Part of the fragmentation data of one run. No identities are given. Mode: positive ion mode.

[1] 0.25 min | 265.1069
122.0689 [999] / 144.0455 [347] / 81.0433 [215] / 98.9732 [148] / 113.0269 [133] / 123.0729 [89] / 126.0356 [52] / 145.0489 [49]

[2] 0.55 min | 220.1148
148.0588 [999] / 119.0325 [341] / 220.1156 [105] / 121.0484 [104] / 136.0588 [70] / 120.0355 [53] / 149.0628 [51] / 162.0755 [38] / 137.0431 [33] / 84.9575 [29]

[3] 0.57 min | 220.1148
148.0589 [999] / 119.0334 [348] / 121.0481 [122] / 136.0584 [112] / 149.0613 [97] / 220.1150 [76] / 137.0433 [48] / 120.0376 [42] / 94.0382 [38] / 185.0824 [35]

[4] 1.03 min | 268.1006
152.0536 [999] / 135.0277 [616] / 153.0365 [160] / 110.0320 [158] / 136.0314 [90] / 84.9545 [49] / 128.0437 [49] / 167.0209 [45]

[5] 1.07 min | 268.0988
152.0543 [999] / 135.0283 [334] / 153.0364 [161] / 110.0323 [59] / 136.0245 [55] / 130.9986 [48]

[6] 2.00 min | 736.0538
644.0109 [999] / 115.0343 [138] / 645.0240 [134] / 646.0175 [49]

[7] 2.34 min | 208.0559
162.0517 [999] / 144.0417 [567] / 148.0364 [106] / 134.0588 [101] / 163.0560 [90] / 145.0457 [60] / 116.0469 [58] / 176.9770 [43] / 84.9587 [25] / 192.0660 [23]

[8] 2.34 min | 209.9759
162.0529 [999] / 144.0407 [488] / 163.0569 [130] / 84.9572 [129] / 148.0382 [104] / 116.0454 [99] / 134.0571 [65] / 208.1309 [47] / 145.0459 [46] / 158.9676 [43]

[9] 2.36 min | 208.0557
144.0415 [999] / 162.0517 [619] / 148.0366 [209] / 116.0464 [181] / 134.0572 [148] / 106.0628 [103] / 84.9572 [84] / 120.0403 [78] / 89.0377 [77] / 176.9815 [50]

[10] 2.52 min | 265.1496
165.0995 [999] / 123.0896 [330] / 123.0549 [115] / 147.0908 [105] / 166.1025 [58] / 84.0785 [29] / 92.0567 [29] / 150.0825 [29] / 177.0991 [24] / 124.0604 [24]

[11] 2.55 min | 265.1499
165.0999 [999] / 123.0897 [452] / 265.1517 [290] / 123.0518 [137] / 166.1030 [128] / 163.0849 [87] / 124.0611 [47] / 81.0441 [46] / 146.0813 [32] / 147.0913 [32]

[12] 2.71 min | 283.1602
83.0590 [999] / 283.1615 [751] / 183.1105 [557] / 101.0578 [232] / 137.1039 [196] / 165.1002 [155] / 96.0656 [91] / 84.0784 [85] / 184.1124 [78] / 95.0579 [77]

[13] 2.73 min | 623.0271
623.0319 [999] / 540.0037 [808] / 477.9899 [279] / 558.0154 [247] / 455.9852 [159] / 475.9945 [129] / 393.9661 [112] / 415.9730 [97] / 413.9738 [93] / 351.9570 [64]

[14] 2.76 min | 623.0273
623.0330 [999] / 540.0040 [787] / 477.9867 [309] / 558.0153 [301] / 393.9699 [176] / 475.9940 [173] / 455.9859 [131] / 415.9683 [94] / 413.9757 [86] / 541.0156 [82]

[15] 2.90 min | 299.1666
299.1685 [999] / 164.0797 [210] / 87.0426 [195] / 171.1103 [163] / 110.0945 [157] / 136.0804 [148] / 94.0652 [144] / 154.0962 [130] / 281.1595 [114] / 199.1174 [111]

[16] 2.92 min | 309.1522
275.0889 [999] / 225.0735 [645] / 173.0496 [370] / 181.0459 [317] / 129.0243 [282] / 151.0368 [227] / 276.0928 [147] / 231.0618 [119] / 232.0670 [103] / 280.1196 [97]

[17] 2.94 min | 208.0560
116.0471 [999] / 162.0521 [934] / 144.0418 [800] / 134.0576 [426] / 89.0366 [345] / 92.0484 [189] / 91.0519 [131] / 107.0468 [113] / 117.0516 [98] / 148.0353 [89]

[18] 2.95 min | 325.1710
207.1108 [999] / 325.1737 [320] / 189.0997 [267] / 107.0586 [235] / 220.1162 [134] / 208.1149 [111] / 101.0568 [83] / 148.0587 [71] / 225.1196 [55] / 83.0481 [50]

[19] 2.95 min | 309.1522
275.0902 [999] / 225.0726 [965] / 173.0499 [333] / 181.0477 [312] / 151.0365 [238] / 276.0916 [219] / 231.0615 [141] / 129.0238 [133] / 280.1201 [129] / 260.0681 [74]

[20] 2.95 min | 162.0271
116.0464 [999] / 144.0428 [456] / 89.0372 [340] / 134.0571 [296] / 133.0487 [116] / 107.0471 [104] / 91.0512 [100] / 117.0541 [87] / 119.0143 [78] / 77.0360 [76]

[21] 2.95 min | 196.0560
108.0423 [999] / 80.0481 [496] / 136.0360 [408] / 178.0466 [120] / 107.0485 [89] / 156.0628 [49] / 81.0521 [48] / 92.0479 [42]

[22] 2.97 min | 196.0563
80.0481 [999] / 108.0422 [895] / 136.0364 [350] / 81.0315 [104] / 109.0465 [83] / 107.0477 [68] / 178.0448 [42] / 110.0572 [41] / 81.0467 [41] / 82.9315 [40]

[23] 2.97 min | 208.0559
116.0478 [999] / 144.0416 [977] / 162.0524 [975] / 134.0573 [431] / 89.0370 [210] / 92.0472 [126] / 117.0502 [98] / 84.9591 [79] / 158.9665 [65] / 163.0555 [62]

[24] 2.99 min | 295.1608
195.1102 [999] / 295.1617 [440] / 133.0739 [388] / 95.0581 [208] / 196.1125 [122] / 97.0745 [119] / 101.0570 [114] / 83.0476 [111] / 121.0732 [104] / 107.0568 [74]

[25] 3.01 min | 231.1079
143.0708 [999] / 158.0942 [549] / 168.0776 [419] / 130.0632 [293] / 156.0788 [256] / 167.0695 [168] / 144.0754 [147] / 115.0525 [112] / 118.0632 [102] / 117.0560 [98]

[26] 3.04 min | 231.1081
143.0702 [999] / 158.0928 [860] / 168.0785 [377] / 130.0630 [303] / 156.0771 [246] / 118.0630 [226] / 167.0702 [183] / 157.0860 [144] / 144.0794 [139] / 117.0556 [131]

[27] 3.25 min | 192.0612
128.0471 [999] / 146.0561 [357] / 118.0621 [113] / 129.0450 [94] / 104.0466 [94] / 91.0526 [78] / 107.0491 [64] / 77.0362 [54] / 101.0383 [51] / 123.0849 [47]

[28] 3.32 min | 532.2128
473.1430 [999] / 474.1477 [298] / 275.0881 [137] / 475.1503 [69] / 532.2173 [68] / 325.1060 [63] / 265.0858 [60] / 293.0760 [60] / 231.0630 [55] / 297.1087 [48]

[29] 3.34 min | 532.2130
473.1405 [999] / 474.1447 [305] / 275.0870 [133] / 475.1425 [119] / 532.2207 [102] / 342.1028 [101] / 265.0807 [90] / 297.1062 [67] / 427.1496 [67] / 357.1422 [63]

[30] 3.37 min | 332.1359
245.1049 [999] / 288.1483 [424] / 204.0673 [394] / 205.0738 [385] / 203.0589 [320] / 231.0535 [314] / 314.1276 [266] / 332.1374 [222] / 231.0903 [213] / 189.0434 [193]

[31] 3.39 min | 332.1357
245.1059 [999] / 204.0659 [400] / 231.0553 [379] / 288.1485 [339] / 205.0729 [315] / 203.0606 [253] / 231.0896 [222] / 189.0435 [176] / 314.1278 [176] / 332.1360 [171]

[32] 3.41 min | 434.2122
123.0426 [999] / 183.0619 [986] / 155.0668 [796] / 107.0472 [789] / 193.0824 [682] / 87.0417 [253] / 108.0498 [192] / 95.0489 [180] / 140.0455 [172] / 434.2180 [170]

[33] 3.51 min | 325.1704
164.0681 [999] / 136.0729 [650] / 137.0764 [115] / 223.1451 [74] / 225.1010 [53] / 139.0042 [53] / 205.1466 [53] / 84.9611 [43] / 323.1926 [42] / 83.0822 [38]

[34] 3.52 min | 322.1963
164.0674 [999] / 136.0740 [753] / 204.1351 [270] / 124.0752 [259] / 83.0825 [141] / 165.0708 [140] / 322.1936 [108] / 223.1509 [86] / 239.0580 [74] / 222.1426 [69]

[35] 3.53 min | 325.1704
164.0681 [999] / 136.0730 [969] / 124.0743 [200] / 137.0763 [195] / 165.0686 [114] / 83.0827 [88] / 182.0738 [75] / 183.0851 [69] / 126.0892 [63] / 110.0652 [45]

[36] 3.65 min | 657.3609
657.3669 [999]

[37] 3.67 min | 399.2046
399.2072 [999] / 396.7027 [313] / 396.1976 [73] / 397.2053 [71] / 86.0951 [60] / 381.1449 [60] / 126.0906 [56] / 261.0589 [52] / 253.0808 [51] / 89.0573 [48]

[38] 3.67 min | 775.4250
775.4303 [999] / 155.0197 [13]

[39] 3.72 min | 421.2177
421.2188 [999] / 418.2118 [114] / 419.2137 [92] / 418.7151 [85] / 84.0799 [38] / 133.0509 [31] / 396.6955 [26] / 309.1840 [24] / 120.0791 [23] / 305.1524 [23]

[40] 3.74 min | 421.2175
421.2214 [999] / 418.7139 [148] / 418.2139 [87] / 278.0683 [59] / 89.0573 [53] / 349.1759 [49] / 220.9294 [46] / 346.9121 [45] / 365.1133 [40] / 225.0659 [39]

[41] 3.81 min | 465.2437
465.2474 [999] / 462.2385 [90] / 462.7387 [71] / 463.2473 [39] / 89.0574 [26] / 463.7385 [24] / 133.0802 [20] / 314.1141 [18] / 343.1675 [15] / 348.1649 [15]

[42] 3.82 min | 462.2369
462.2357 [999] / 133.0828 [296] / 317.1113 [226] / 437.2307 [135] / 437.1905 [131] / 413.7006 [129] / 405.2021 [123]

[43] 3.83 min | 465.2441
465.2475 [999] / 462.2416 [207] / 462.7514 [56] / 388.8904 [50] / 463.2449 [38] / 321.1419 [34] / 314.1219 [32] / 379.1439 [32]

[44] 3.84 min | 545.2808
545.2837 [999] / 542.2714 [128] / 543.2838 [110] / 116.0664 [63] / 542.2005 [59] / 543.2401 [48] / 240.0957 [40] / 225.1078 [38] / 416.6653 [35] / 156.0744 [34]

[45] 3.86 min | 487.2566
487.2599 [999] / 484.2504 [159] / 484.7540 [93] / 485.2618 [53] / 126.0920 [22] / 454.2225 [18] / 210.0817 [17] / 361.3565 [17] / 291.1557 [17] / 180.0965 [16]

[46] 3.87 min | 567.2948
567.2974 [999] / 564.2879 [182] / 565.2979 [107] / 564.7858 [61] / 89.0574 [36] / 318.1474 [33] / 565.1893 [33]

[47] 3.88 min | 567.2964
567.2964 [999] / 564.2950 [201] / 564.7905 [121] / 565.2891 [80] / 89.0586 [66] / 145.0991 [37] / 155.0668 [36] / 261.1262 [32] / 339.1550 [31] / 259.0955 [29]

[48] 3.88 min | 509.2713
509.2729 [999] / 507.2657 [84] / 506.7659 [83] / 506.2589 [82] / 507.1604 [30] / 438.2128 [26] / 450.2384 [24] / 217.1019 [24] / 382.1635 [23]

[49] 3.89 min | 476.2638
317.1106 [999] / 350.1681 [311] / 180.1002 [276] / 89.0598 [162] / 318.1125 [151] / 371.1581 [134] / 474.2434 [134] / 444.1864 [132]

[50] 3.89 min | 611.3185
611.3242 [999] / 608.8090 [132] / 503.0056 [82] / 609.3123 [77] / 303.1667 [70] / 479.2465 [66] / 443.7272 [63] / 608.3124 [58] / 416.1197 [55] / 83.0816 [54]

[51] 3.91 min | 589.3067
589.3105 [999] / 586.3090 [86] / 587.3065 [80] / 586.8071 [74] / 133.0832 [40] / 226.9468 [30] / 390.0498 [30] / 324.6768 [29] / 241.1054 [26] / 494.0819 [26]

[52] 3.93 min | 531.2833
531.2875 [999] / 528.2715 [57] / 529.2820 [46] / 528.7866 [32] / 455.1554 [28] / 123.0768 [27] / 377.1673 [23] / 452.8487 [22]

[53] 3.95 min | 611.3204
611.3251 [999] / 608.3172 [161] / 608.8124 [80] / 133.0834 [75] / 89.0566 [67] / 609.3113 [65] / 166.0581 [26] / 303.0879 [25] / 177.1093 [25] / 585.2510 [24]

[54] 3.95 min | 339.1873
164.0676 [999] / 136.0731 [755] / 165.0712 [134] / 243.0179 [115] / 182.0804 [98] / 166.0776 [61] / 245.0219 [60] / 164.0366 [58] / 150.0483 [51] / 262.9279 [50]

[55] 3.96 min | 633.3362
633.3375 [999] / 630.3361 [151] / 631.3253 [111] / 630.8344 [88] / 490.6934 [77] / 133.0855 [74] / 512.9349 [68] / 391.1450 [66] / 126.0893 [59] / 303.1336 [52]

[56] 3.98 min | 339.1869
164.0681 [999] / 136.0729 [683] / 182.0778 [123] / 165.0683 [91] / 122.0560 [75] / 130.9987 [61] / 77.0396 [43] / 103.0543 [43] / 167.0180 [41] / 242.9950 [40]

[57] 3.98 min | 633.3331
633.3358 [999] / 630.3251 [170] / 630.8375 [79] / 133.0806 [53] / 631.3276 [49] / 89.0589 [39] / 177.1096 [36] / 631.1931 [30] / 631.2832 [30] / 615.2415 [29]

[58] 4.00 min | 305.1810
180.0982 [999] / 121.0850 [395] / 120.0784 [363] / 108.0775 [328] / 138.0889 [313] / 162.0894 [233] / 124.0742 [200] / 245.1612 [121] / 166.0843 [112] / 122.0931 [112]

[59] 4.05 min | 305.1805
180.0993 [999] / 121.0866 [342] / 124.0735 [304] / 138.0886 [296] / 108.0796 [264] / 120.0787 [201] / 245.1627 [170] / 181.1032 [125] / 162.0897 [104] / 166.0838 [90]

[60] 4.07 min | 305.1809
180.0988 [999] / 138.0894 [526] / 108.0784 [490] / 121.0861 [270] / 124.0733 [232] / 120.0781 [214] / 162.0883 [176] / 95.0841 [166] / 122.0912 [149] / 245.1623 [146]

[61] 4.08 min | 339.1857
164.0685 [999] / 136.0732 [748] / 165.0701 [167] / 182.0775 [138] / 191.1195 [84] / 126.0897 [80] / 180.0962 [76] / 195.1033 [57] / 166.0514 [55] / 223.1149 [55]

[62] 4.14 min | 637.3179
344.1708 [999] / 637.3234 [560] / 343.1635 [393] / 469.2562 [218] / 345.1729 [206] / 512.2379 [151] / 470.2608 [104] / 635.3007 [61] / 513.2402 [48] / 346.1723 [47]

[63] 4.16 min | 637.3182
344.1708 [999] / 343.1632 [367] / 637.3228 [366] / 345.1738 [231] / 469.2567 [174] / 512.2360 [146] / 470.2593 [71] / 513.2395 [47] / 510.2231 [28] / 346.1735 [18]

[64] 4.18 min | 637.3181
344.1699 [999] / 637.3238 [393] / 343.1626 [323] / 469.2557 [240] / 345.1765 [240] / 512.2364 [141] / 470.2584 [85] / 513.2400 [60] / 510.2195 [34] / 346.1756 [33]

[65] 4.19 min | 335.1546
257.1265 [999] / 229.1313 [252] / 243.1099 [219] / 285.1198 [212] / 258.1288 [167] / 228.0851 [140] / 215.1151 [103] / 189.0989 [86] / 212.1043 [86] / 201.1353 [84]

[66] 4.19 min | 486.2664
361.1859 [999] / 345.1424 [211] / 486.2735 [199] / 343.1749 [161] / 362.1912 [139] / 196.1056 [106] / 178.0914 [69] / 275.1428 [51] / 180.0986 [49] / 301.1619 [45]

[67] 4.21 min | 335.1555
257.1258 [999] / 243.1091 [465] / 229.1307 [404] / 285.1214 [314] / 214.1167 [197] / 258.1264 [158] / 212.1052 [126] / 228.0856 [112] / 215.0790 [109] / 215.1129 [99]

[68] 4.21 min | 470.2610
345.1787 [999] / 470.2645 [438] / 346.1833 [297] / 344.1718 [195] / 166.0836 [182] / 156.0735 [99] / 126.0870 [85] / 180.0975 [82] / 343.1666 [63] / 285.1577 [58]

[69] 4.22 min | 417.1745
188.0673 [999] / 107.0473 [925] / 294.1096 [419] / 130.0633 [375] / 234.0889 [259] / 146.0574 [186] / 200.0653 [82] / 131.0660 [78] / 189.0730 [76] / 144.0788 [56]

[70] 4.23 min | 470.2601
345.1792 [999] / 344.1711 [280] / 346.1823 [244] / 470.2650 [192] / 447.0953 [123] / 166.0816 [109] / 156.0740 [102] / 180.1000 [87] / 429.0890 [70] / 126.0881 [64]

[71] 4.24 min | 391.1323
313.1034 [999] / 271.0927 [631] / 281.0792 [522] / 314.1079 [239] / 355.1143 [219] / 272.0952 [140] / 282.0823 [137] / 298.0800 [122] / 253.0859 [88] / 285.1093 [83]

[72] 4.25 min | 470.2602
345.1784 [999] / 470.2632 [370] / 346.1813 [258] / 344.1704 [123] / 166.0834 [82] / 285.1555 [71] / 126.0885 [71] / 180.1008 [46] / 83.0836 [42] / 272.1477 [41]

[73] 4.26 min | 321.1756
108.0787 [999] / 150.0888 [763] / 136.0731 [628] / 168.0993 [319] / 126.0882 [156] / 178.0844 [154] / 196.0945 [143] / 122.0951 [127] / 83.0853 [123] / 148.0717 [80]

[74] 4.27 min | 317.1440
108.0790 [999] / 150.0886 [610] / 136.0728 [587] / 229.1300 [228] / 126.0866 [227] / 148.0742 [213] / 168.0996 [199] / 107.0716 [95] / 257.1248 [93] / 196.0961 [81]

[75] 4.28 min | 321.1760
108.0785 [999] / 136.0730 [832] / 150.0886 [611] / 83.0843 [258] / 168.0992 [230] / 178.0835 [183] / 126.0885 [162] / 109.0830 [94] / 233.1597 [85] / 122.0943 [75]

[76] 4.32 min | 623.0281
623.0310 [999] / 540.0045 [912] / 477.9870 [370] / 558.0134 [286] / 455.9857 [179] / 475.9913 [146] / 393.9695 [132] / 415.9704 [92] / 413.9745 [85] / 331.9481 [80]

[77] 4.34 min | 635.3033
510.2219 [999] / 635.3051 [441] / 511.2268 [324] / 343.1271 [150] / 359.1306 [28] / 512.2435 [23] / 450.1868 [22] / 344.1292 [20] / 512.1168 [19] / 238.0721 [18]

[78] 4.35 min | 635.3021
510.2224 [999] / 511.2271 [318] / 635.3021 [299] / 343.1260 [154] / 512.2274 [96] / 493.2057 [28] / 508.2121 [27] / 344.1382 [24] / 416.1643 [20] / 513.2294 [18]

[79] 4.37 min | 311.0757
156.0739 [999] / 108.0419 [666] / 92.0478 [433] / 156.0095 [238] / 154.0597 [133] / 141.0514 [114] / 157.0783 [105] / 173.0560 [91] / 245.0993 [89] / 311.0799 [81]

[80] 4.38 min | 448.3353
430.3309 [999] / 431.3342 [340] / 128.0693 [115] / 273.2171 [99] / 156.0744 [93] / 428.3177 [70] / 95.0824 [57] / 412.3183 [54] / 163.1103 [50] / 124.0846 [49]

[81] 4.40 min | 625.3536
622.0289 [999] / 623.0308 [255] / 468.2487 [235] / 593.3332 [205] / 540.0068 [81] / 594.3364 [64] / 469.2542 [63] / 344.1693 [54] / 558.0096 [34] / 455.9847 [30]

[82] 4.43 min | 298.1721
126.0897 [999] / 83.0837 [818] / 285.1584 [727] / 166.0837 [551] / 180.0990 [379] / 152.0690 [244] / 124.0729 [240] / 286.1628 [236] / 150.0881 [198] / 178.0793 [188]

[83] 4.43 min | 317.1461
126.0894 [999] / 83.0841 [809] / 206.0474 [345] / 134.0952 [256] / 242.0668 [234] / 236.0561 [223] / 232.0643 [201] / 289.1491 [194] / 224.0584 [185] / 254.0683 [185]

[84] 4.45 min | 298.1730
285.1566 [999] / 126.0889 [821] / 83.0835 [705] / 166.0844 [427] / 178.0814 [286] / 180.0991 [261] / 272.1482 [258] / 124.0732 [233] / 152.0657 [228] / 108.0793 [217]

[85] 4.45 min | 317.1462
83.0824 [999] / 126.0898 [829] / 218.0431 [490] / 124.0733 [470] / 224.0591 [466] / 242.0659 [399] / 134.0924 [355] / 297.1236 [351] / 254.0665 [336] / 206.0440 [276]

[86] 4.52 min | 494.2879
414.3343 [999] / 396.3229 [447] / 415.3378 [267] / 397.3279 [103] / 180.0971 [44] / 89.0558 [31] / 416.3417 [29] / 398.3274 [26] / 364.4518 [18] / 492.3268 [17]

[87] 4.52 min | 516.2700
516.2723 [999] / 396.3265 [280] / 397.3249 [43] / 210.1165 [24] / 439.0420 [23] / 196.0823 [22] / 168.0985 [22] / 285.1090 [21]

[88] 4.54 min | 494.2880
414.3355 [999] / 396.3243 [353] / 415.3372 [203] / 397.3249 [150] / 414.3917 [39] / 180.0995 [31] / 343.1625 [26] / 416.3362 [25] / 494.2919 [25] / 430.9471 [18]

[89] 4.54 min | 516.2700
516.2737 [999] / 396.3249 [247] / 397.3276 [136] / 89.0564 [50] / 301.1467 [46] / 162.0665 [38] / 233.1543 [35] / 180.1016 [34] / 254.0900 [32] / 251.0790 [32]

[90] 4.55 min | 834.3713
180.0988 [999] / 305.1816 [272] / 530.2000 [267] / 306.1877 [87] / 531.1936 [85] / 181.1036 [63] / 705.2858 [42] / 450.9680 [40]

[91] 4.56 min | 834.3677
180.0986 [999] / 305.1836 [225] / 530.1982 [219] / 181.1004 [158] / 531.2023 [99] / 532.1920 [40] / 306.1930 [38] / 126.0861 [27]

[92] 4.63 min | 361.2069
236.1253 [999] / 176.1046 [836] / 134.0940 [757] / 194.1151 [379] / 218.1154 [310] / 126.0891 [226] / 83.0840 [200] / 133.0871 [178] / 177.1086 [157] / 219.1185 [85]

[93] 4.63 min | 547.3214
298.1650 [999] / 422.2433 [650] / 547.3270 [413] / 297.1569 [351] / 423.2447 [347] / 272.1491 [264] / 299.1683 [205] / 271.1407 [95] / 180.0969 [88] / 545.3052 [78]

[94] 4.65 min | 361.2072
176.1045 [999] / 134.0943 [834] / 236.1258 [693] / 218.1137 [280] / 194.1146 [248] / 126.0900 [220] / 83.0811 [163] / 133.0850 [122] / 237.1307 [121] / 180.0996 [104]

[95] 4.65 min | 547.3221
298.1644 [999] / 422.2409 [735] / 547.3285 [433] / 299.1672 [387] / 272.1487 [337] / 420.2270 [328] / 297.1576 [326] / 423.2479 [293] / 545.3112 [207] / 271.1450 [176]

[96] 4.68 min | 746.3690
746.3746 [999] / 454.1987 [124] / 275.1718 [111] / 743.3439 [51] / 455.1983 [39] / 677.3090 [34]

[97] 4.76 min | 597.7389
133.0836 [999] / 89.0581 [748] / 177.1095 [438] / 80.0525 [367] / 102.0655 [360] / 124.0776 [354] / 73.0272 [269] / 146.0907 [180] / 166.0859 [165] / 144.0727 [117]

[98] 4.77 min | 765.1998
133.0837 [999] / 177.1085 [482] / 124.0781 [301] / 221.1369 [293] / 89.0577 [289] / 102.0647 [284] / 199.1241 [248] / 146.0919 [187] / 87.0420 [166] / 155.0947 [148]

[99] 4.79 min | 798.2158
133.0829 [999] / 177.1084 [721] / 89.0576 [545] / 221.1353 [397] / 155.0966 [198] / 102.0663 [176] / 131.0677 [158] / 265.1579 [154] / 166.0890 [140] / 124.0773 [137]

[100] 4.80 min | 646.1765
133.0830 [999] / 89.0580 [579] / 177.1103 [378] / 124.0779 [352] / 102.0651 [288] / 144.0742 [234] / 87.0416 [157] / 166.0863 [154] / 73.0268 [151] / 188.1007 [129]

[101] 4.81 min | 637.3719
133.0829 [999] / 89.0578 [676] / 102.0650 [518] / 331.1616 [434] / 124.0770 [346] / 177.1095 [343] / 73.0262 [240] / 80.0527 [212] / 146.0931 [184] / 87.0415 [155]

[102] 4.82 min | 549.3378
300.1794 [999] / 299.1726 [532] / 549.3391 [308] / 301.1832 [220] / 424.2559 [210] / 89.0579 [182] / 133.0827 [180] / 425.2645 [179] / 426.2678 [129] / 177.1094 [94]

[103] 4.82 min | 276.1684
215.0829 [999] / 216.0890 [983] / 203.0808 [154] / 205.0970 [151] / 191.0809 [138] / 84.9582 [121] / 153.0671 [113] / 231.1143 [110] / 115.0537 [98] / 202.0723 [89]

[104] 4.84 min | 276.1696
215.0826 [999] / 216.0889 [620] / 191.0824 [225] / 205.0970 [166] / 217.0940 [142] / 229.0970 [117] / 204.0898 [101] / 153.0674 [97] / 203.0822 [91] / 230.1035 [81]

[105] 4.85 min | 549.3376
300.1794 [999] / 299.1731 [412] / 425.2639 [363] / 549.3422 [321] / 426.2720 [273] / 301.1871 [268] / 424.2555 [222] / 133.0834 [145] / 102.0665 [81] / 89.0567 [77]

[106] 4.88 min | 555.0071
552.3624 [999] / 133.0835 [711] / 89.0580 [445] / 124.0782 [392] / 177.1096 [372] / 102.0651 [293] / 427.2785 [278] / 144.0738 [258] / 146.0913 [233] / 166.0874 [211]

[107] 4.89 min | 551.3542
426.2743 [999] / 301.1881 [507] / 551.3580 [495] / 427.2756 [387] / 89.0573 [288] / 133.0820 [150] / 302.1915 [108] / 102.0658 [107] / 144.0727 [83] / 177.1095 [77]

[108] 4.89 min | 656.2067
133.0832 [999] / 177.1089 [632] / 89.0578 [534] / 124.0782 [388] / 102.0653 [312] / 166.0870 [273] / 146.0891 [269] / 221.1353 [202] / 144.0760 [190] / 155.0962 [184]

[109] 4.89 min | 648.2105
133.0829 [999] / 177.1087 [616] / 89.0581 [607] / 124.0782 [403] / 188.1018 [350] / 102.0651 [334] / 166.0879 [297] / 144.0742 [173] / 155.0962 [157] / 221.1353 [154]

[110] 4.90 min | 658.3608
133.0836 [999] / 177.1091 [500] / 89.0581 [470] / 124.0778 [400] / 146.0899 [345] / 166.0874 [310] / 102.0655 [253] / 188.1000 [218] / 221.1346 [210] / 155.0953 [186]

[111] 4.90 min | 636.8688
133.0832 [999] / 124.0782 [447] / 102.0654 [403] / 177.1096 [390] / 89.0577 [378] / 146.0919 [333] / 221.1346 [278] / 155.0982 [243] / 144.0731 [224] / 210.1138 [195]

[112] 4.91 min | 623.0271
623.0316 [999] / 540.0057 [859] / 477.9861 [306] / 558.0172 [222] / 393.9663 [140] / 475.9923 [136] / 89.0578 [129] / 455.9890 [124] / 413.9743 [93] / 331.9502 [91]

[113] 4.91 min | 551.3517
426.2740 [999] / 551.3589 [426] / 301.1887 [317] / 89.0570 [298] / 302.1933 [201] / 427.2730 [197] / 133.0818 [188] / 166.0835 [185] / 102.0646 [138] / 124.0792 [123]

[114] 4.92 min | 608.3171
180.0988 [999] / 305.1839 [618] / 133.0835 [487] / 177.1091 [384] / 102.0654 [365] / 89.0572 [298] / 305.1482 [293] / 124.0768 [233] / 166.0879 [134] / 144.0745 [129]

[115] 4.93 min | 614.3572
180.0991 [999] / 89.0577 [141] / 181.1029 [139] / 133.0834 [110] / 305.1848 [74] / 124.0779 [48] / 144.0747 [38] / 102.0645 [33] / 87.0425 [31] / 188.1012 [27]

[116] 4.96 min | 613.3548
180.0995 [999] / 181.1004 [186] / 89.0573 [116] / 102.0657 [100] / 177.1105 [88] / 287.1337 [81] / 305.1837 [74] / 305.1410 [72] / 133.0801 [69] / 166.0870 [65]

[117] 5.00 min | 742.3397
742.3452 [999] / 454.1994 [285] / 450.1685 [276] / 275.1732 [204] / 451.1630 [83] / 455.2002 [60] / 724.3449 [54] / 293.1870 [49] / 410.2122 [46] / 740.3309 [41]

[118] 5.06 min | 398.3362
398.3399 [999] / 98.0946 [140] / 396.3235 [60] / 130.9992 [35] / 279.0046 [33] / 115.9590 [31] / 188.9172 [30]

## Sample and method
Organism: Homo sapiens
Acquired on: maXis
Clinical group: Crohn's disease
Material: feces
Study: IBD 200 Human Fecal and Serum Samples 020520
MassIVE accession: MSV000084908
